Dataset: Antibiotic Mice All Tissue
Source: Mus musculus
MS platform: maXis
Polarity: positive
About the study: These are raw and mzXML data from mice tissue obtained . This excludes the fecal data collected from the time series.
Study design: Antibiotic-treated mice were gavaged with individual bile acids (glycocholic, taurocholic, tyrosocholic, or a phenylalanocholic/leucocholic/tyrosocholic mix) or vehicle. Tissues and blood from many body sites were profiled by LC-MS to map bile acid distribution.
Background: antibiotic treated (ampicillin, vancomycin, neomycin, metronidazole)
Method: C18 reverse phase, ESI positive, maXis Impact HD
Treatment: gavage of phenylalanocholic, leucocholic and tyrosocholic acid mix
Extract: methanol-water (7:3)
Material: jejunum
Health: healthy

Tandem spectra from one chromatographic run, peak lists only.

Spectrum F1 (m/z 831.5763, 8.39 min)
	125.003 | 6
	126.024 | 4
	128.026 | 4
	134.987 | 7
	164.008 | 5
	169.034 | 4
	184.073 | 78
	185.054 | 4
	261.221 | 4
	302.304 | 4
	305.238 | 4
	314.138 | 4
	335.256 | 4
	337.273 | 4
	366.169 | 7
	379.286 | 9
	381.300 | 6
	449.348 | 4
	471.307 | 5
	474.297 | 6
	475.280 | 100
	476.281 | 40
	477.278 | 9
	477.370 | 5
	478.286 | 4
	479.300 | 5
	509.284 | 7
	831.588 | 4

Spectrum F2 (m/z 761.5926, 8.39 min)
	115.082 | 4
	123.081 | 3
	148.004 | 11
	182.080 | 7
	184.073 | 17
	214.153 | 4
	261.229 | 3
	295.221 | 5
	337.252 | 4
	337.278 | 6
	338.273 | 3
	377.226 | 4
	377.270 | 6
	378.270 | 4
	379.283 | 73
	380.286 | 7
	385.268 | 6
	401.278 | 5
	403.279 | 14
	404.291 | 10
	405.300 | 100
	406.306 | 31
	407.173 | 3
	407.299 | 4
	408.308 | 13
	502.247 | 4
	502.276 | 4
	757.516 | 3

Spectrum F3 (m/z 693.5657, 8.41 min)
	82.076 | 4
	123.120 | 5
	132.081 | 5
	149.137 | 4
	168.070 | 4
	173.130 | 4
	184.073 | 18
	230.114 | 4
	241.226 | 4
	269.010 | 4
	334.236 | 6
	335.257 | 5
	336.985 | 4
	337.198 | 4
	337.270 | 100
	338.276 | 12
	377.264 | 14
	378.272 | 8
	379.277 | 72
	380.284 | 17
	691.296 | 4
	691.514 | 5

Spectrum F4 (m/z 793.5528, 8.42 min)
	103.072 | 3
	126.025 | 14
	157.102 | 5
	161.130 | 4
	184.073 | 25
	208.026 | 4
	314.134 | 4
	319.238 | 10
	337.265 | 13
	338.283 | 4
	339.293 | 9
	375.326 | 4
	377.276 | 5
	378.258 | 4
	379.276 | 15
	380.297 | 5
	391.214 | 4
	436.199 | 5
	436.286 | 100
	437.190 | 6
	437.291 | 16
	438.302 | 9
	439.245 | 4
	439.283 | 9
	462.268 | 16
	480.281 | 22
	481.295 | 4
	498.290 | 4

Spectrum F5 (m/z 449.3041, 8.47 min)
	91.056 | 15
	93.072 | 7
	98.984 | 45
	107.087 | 6
	112.094 | 7
	117.073 | 5
	131.089 | 7
	133.104 | 8
	136.077 | 12
	137.067 | 8
	144.106 | 8
	146.104 | 5
	147.078 | 6
	155.011 | 100
	169.028 | 6
	172.111 | 11
	175.079 | 5
	183.044 | 18
	205.981 | 6
	210.077 | 5
	323.823 | 5

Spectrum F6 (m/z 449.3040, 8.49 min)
	85.033 | 12
	95.087 | 9
	98.984 | 36
	126.997 | 5
	129.087 | 6
	133.102 | 5
	155.012 | 100
	161.135 | 7
	165.053 | 5
	169.027 | 8
	170.030 | 5
	172.130 | 6
	181.054 | 9
	183.042 | 50
	195.071 | 14
	209.078 | 6
	223.092 | 11
	237.102 | 6
	240.273 | 5
	279.152 | 8
	307.191 | 5
	335.247 | 5
	392.294 | 5
	404.311 | 5
	430.387 | 6
	447.350 | 11

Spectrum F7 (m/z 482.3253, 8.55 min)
	98.986 | 41
	112.088 | 5
	123.124 | 8
	126.999 | 5
	127.013 | 8
	131.086 | 6
	137.132 | 7
	155.011 | 65
	156.016 | 6
	157.112 | 5
	176.150 | 5
	183.041 | 100
	184.110 | 5
	195.128 | 4
	201.051 | 9
	201.161 | 4
	203.111 | 4
	209.133 | 5
	225.036 | 6
	253.195 | 5
	269.143 | 4
	285.279 | 5
	341.307 | 85
	342.315 | 14

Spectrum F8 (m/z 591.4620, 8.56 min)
	93.073 | 6
	107.088 | 8
	123.054 | 5
	137.056 | 7
	233.153 | 6
	279.179 | 6
	293.209 | 33
	309.200 | 6
	321.242 | 39
	322.247 | 7
	547.439 | 5
	591.462 | 100

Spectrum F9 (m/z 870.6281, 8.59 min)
	120.060 | 4
	120.079 | 11
	151.138 | 4
	166.086 | 35
	183.043 | 81
	183.100 | 6
	184.055 | 10
	185.086 | 5
	187.132 | 4
	201.052 | 20
	341.306 | 100
	342.312 | 18
	342.343 | 6
	358.322 | 5
	385.274 | 14
	386.275 | 5
	404.322 | 15
	405.320 | 9
	427.299 | 4
	449.304 | 17
	451.322 | 5
	468.318 | 5
	489.302 | 14
	503.322 | 6
	505.941 | 5
	511.282 | 11
	553.268 | 5
	781.392 | 5

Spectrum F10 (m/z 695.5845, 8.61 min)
	87.004 | 3
	105.072 | 3
	122.069 | 3
	124.085 | 3
	141.089 | 3
	177.113 | 3
	184.070 | 3
	239.178 | 3
	256.210 | 3
	278.152 | 3
	337.270 | 3
	339.288 | 100
	340.288 | 16
	377.268 | 23
	378.284 | 9
	379.283 | 51
	380.255 | 4
	380.290 | 9
	381.295 | 4
	417.224 | 3
	419.192 | 3
	448.308 | 3
	465.231 | 3

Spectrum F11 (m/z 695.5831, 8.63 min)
	177.157 | 6
	184.076 | 13
	191.122 | 5
	238.150 | 5
	243.208 | 5
	292.238 | 6
	309.278 | 8
	335.252 | 6
	337.245 | 7
	339.288 | 100
	340.289 | 22
	341.147 | 5
	354.263 | 5
	377.268 | 26
	378.270 | 15
	378.301 | 11
	379.285 | 47
	380.281 | 21
	638.433 | 6
	693.467 | 6
	693.498 | 9

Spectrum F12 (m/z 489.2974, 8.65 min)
	120.082 | 5
	148.998 | 39
	150.000 | 7
	176.997 | 4
	185.041 | 5
	203.129 | 5
	223.035 | 17
	275.185 | 6
	279.191 | 6
	341.303 | 40
	342.310 | 13
	343.302 | 8
	381.295 | 26
	382.305 | 8
	443.240 | 7
	489.294 | 100
